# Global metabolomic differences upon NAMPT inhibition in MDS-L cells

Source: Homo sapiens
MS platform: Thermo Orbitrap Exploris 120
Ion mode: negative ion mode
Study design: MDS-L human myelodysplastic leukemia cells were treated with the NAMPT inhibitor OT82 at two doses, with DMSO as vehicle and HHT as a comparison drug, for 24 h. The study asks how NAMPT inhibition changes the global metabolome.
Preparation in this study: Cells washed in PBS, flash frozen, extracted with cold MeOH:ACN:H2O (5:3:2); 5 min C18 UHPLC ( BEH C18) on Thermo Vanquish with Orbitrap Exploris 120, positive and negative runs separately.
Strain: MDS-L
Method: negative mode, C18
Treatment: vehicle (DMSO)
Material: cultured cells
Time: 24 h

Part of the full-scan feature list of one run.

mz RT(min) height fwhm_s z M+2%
274.840 0.65 1.2e6 1 - -
604.580 0.65 6.9e5 1 - -
392.753 0.65 6.8e5 1 - -
439.721 0.65 6.2e5 1 - -
152.884 0.65 1.1e7 1 - -
326.760 0.65 9.1e6 1 - -
272.795 0.65 7.8e6 1 - -
328.757 0.65 6.8e6 1 - -
502.633 0.65 6.0e6 1 - -
560.591 0.65 5.3e6 1 - -
444.674 0.65 4.9e6 1 - -
504.630 0.65 4.5e6 1 - -
500.635 0.65 4.5e6 1 - -
562.588 0.65 4.4e6 1 - -
324.763 0.65 4.4e6 1 - -
154.881 0.65 4.1e6 2 - -
442.677 0.65 4.0e6 1 - -
384.718 0.65 4.0e6 1 - -
386.715 0.65 3.9e6 1 - -
446.671 0.65 3.3e6 1 - -
330.754 0.65 2.9e6 2 - -
618.550 0.65 2.8e6 1 1 90
468.700 0.65 2.4e6 1 - -
792.426 0.65 2.2e6 1 - -
410.742 0.65 2.2e6 2 - -
470.697 0.65 2.1e6 1 - -
506.627 0.65 2.0e6 1 - -
352.783 0.65 2.0e6 2 - -
678.505 0.65 1.9e6 1 - -
382.721 0.65 1.9e6 1 - -
526.659 0.65 1.9e6 1 - -
350.786 0.65 1.8e6 1 - -
388.712 0.65 1.8e6 1 - -
584.618 0.65 1.7e6 1 - -
440.680 0.65 1.7e6 1 - -
390.757 0.65 1.6e6 1 - -
292.827 0.65 1.6e6 2 - -
294.825 0.65 1.6e6 2 - -
644.573 0.65 1.6e6 1 - -
702.532 0.65 1.5e6 1 - -
622.544 0.65 1.4e6 1 - -
498.638 0.65 1.4e6 1 - -
646.570 0.65 1.4e6 1 - -
680.503 0.65 1.3e6 1 - -
574.601 0.65 1.3e6 1 - -
589.570 0.65 1.3e6 1 - -
649.526 0.65 1.3e6 1 - -
515.644 0.65 1.3e6 1 - -
354.780 0.65 1.3e6 1 - -
648.528 0.65 1.3e6 1 - -
412.739 0.65 1.2e6 1 - -
448.668 0.65 1.2e6 1 - -
274.792 0.65 1.2e6 1 - -
642.576 0.65 1.2e6 1 - -
543.625 0.65 1.1e6 1 - -
545.622 0.65 1.1e6 1 - -
704.529 0.65 1.1e6 1 - -
544.623 0.65 1.1e6 1 - -
588.612 0.65 1.1e6 1 - -
573.603 0.65 1.1e6 1 - -
524.662 0.65 1.1e6 1 - -
591.567 0.65 1.1e6 1 - -
566.582 0.65 1.0e6 1 - -
760.491 0.65 1.0e6 1 - -
590.569 0.65 1.0e6 1 - -
408.745 0.65 1.0e6 1 - -
603.580 0.65 9.7e5 1 - -
632.560 0.65 9.7e5 1 - -
762.488 0.65 9.6e5 1 - -
516.609 0.65 9.5e5 1 - -
466.703 0.65 9.3e5 1 - -
514.646 0.65 9.3e5 1 - -
486.664 0.65 9.1e5 1 - -
575.600 0.65 9.1e5 1 - -
530.653 0.65 8.8e5 1 - -
736.464 0.65 8.7e5 1 - -
700.535 0.65 8.7e5 1 - -
624.540 0.65 8.3e5 1 - -
789.468 0.65 8.3e5 1 - -
516.643 0.65 8.3e5 1 - -
508.624 0.65 7.9e5 1 - -
720.499 0.65 7.7e5 1 - -
682.499 0.65 7.0e5 1 - -
662.539 0.65 6.9e5 1 - -
472.694 0.65 6.6e5 1 - -
581.590 0.65 6.5e5 1 - -
462.645 0.65 6.4e5 1 - -
791.465 0.65 6.3e5 1 - -
487.663 0.65 6.3e5 1 - -
485.666 0.65 6.2e5 1 - -
605.578 0.65 6.0e5 1 - -
446.718 0.65 5.9e5 1 - -
822.444 0.65 5.4e5 1 - -
706.526 0.65 5.4e5 1 - -
764.485 0.65 5.3e5 1 - -
508.671 0.65 4.8e5 1 - -
614.596 0.65 4.7e5 1 - -
673.553 0.65 4.6e5 1 - -
414.736 0.65 4.2e5 1 - -
92.928 0.65 1.3e8 2 - -
